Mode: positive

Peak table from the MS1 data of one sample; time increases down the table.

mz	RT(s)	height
128.956	474	7.4e1
313.295	475	2.0e1
127.049	475	1.5e1
143.963	475	1.2e1
111.519	475	1.1e1
603.354	476	6.0e1
149.948	476	8.4e0
608.311	476	8.9e1
113.966	476	7.4e1
302.257	476	4.7e1
184.985	476	1.7e1
636.224	478	6.8e1
565.296	478	4.3e1
566.306	478	3.0e1
548.284	478	2.5e1
172.002	479	2.0e1
115.969	479	1.8e1
112.515	479	9.8e0
100.011	479	7.1e0
300.244	479	1.7e1
156.980	480	2.2e1
113.968	481	8.2e1
139.992	481	2.3e1
141.963	481	7.4e1
182.986	482	2.0e1
114.971	482	1.7e1
137.996	482	8.2e0
241.893	482	2.3e1
114.967	482	1.3e1
113.016	483	1.0e1
112.523	483	9.7e0
146.982	483	3.6e0
885.214	483	2.0e1
165.987	483	1.0e1
112.960	484	1.5e1
153.958	484	6.1e0
963.327	484	5.1e0
186.964	485	6.8e1
679.262	485	2.5e1
128.956	486	8.2e1
880.304	486	1.9e1
337.279	486	1.2e1
169.984	487	2.7e1
158.005	487	1.1e1
113.019	488	1.1e1
102.027	488	6.8e0
111.520	488	1.4e1
112.520	489	7.6e0
110.019	489	3.4e1
100.509	489	2.8e1
1705.286	490	1.7e1
314.309	491	8.1e0
275.881	492	6.1e0
159.967	493	1.6e1
172.996	493	7.1e0
102.093	494	1.1e1
130.970	494	7.9e1
165.984	494	1.0e1
228.200	495	4.6e1
154.996	495	2.3e1
113.015	495	1.0e1
112.017	496	6.0e1
199.995	496	6.1e0
142.989	496	9.1e0
236.953	497	7.1e0
102.128	497	4.1e0
193.154	498	9.3e0
115.972	498	2.3e1
303.912	499	6.1e0
199.987	499	6.8e0
139.985	500	2.8e1
112.963	500	1.6e1
113.967	501	8.8e1
186.967	501	6.5e1
153.023	501	4.8e0
141.966	502	7.1e1
241.894	502	1.7e1
181.125	503	1.8e1
262.858	503	4.2e0
101.068	503	8.1e0
130.973	504	7.8e1
117.960	504	1.4e1
111.513	504	1.0e1
584.161	504	3.0e0
109.107	504	1.4e1
204.973	504	4.1e0
111.983	505	3.4e1
241.890	505	1.5e1
366.153	505	1.5e1
1486.476	505	4.1e0
529.269	506	9.1e0
154.995	506	2.7e1
112.957	506	1.5e1
102.509	506	4.1e0
530.315	506	3.0e0
680.240	507	7.1e0
275.903	507	6.2e0
139.991	507	3.1e1
143.962	507	1.9e1
102.134	508	3.0e0
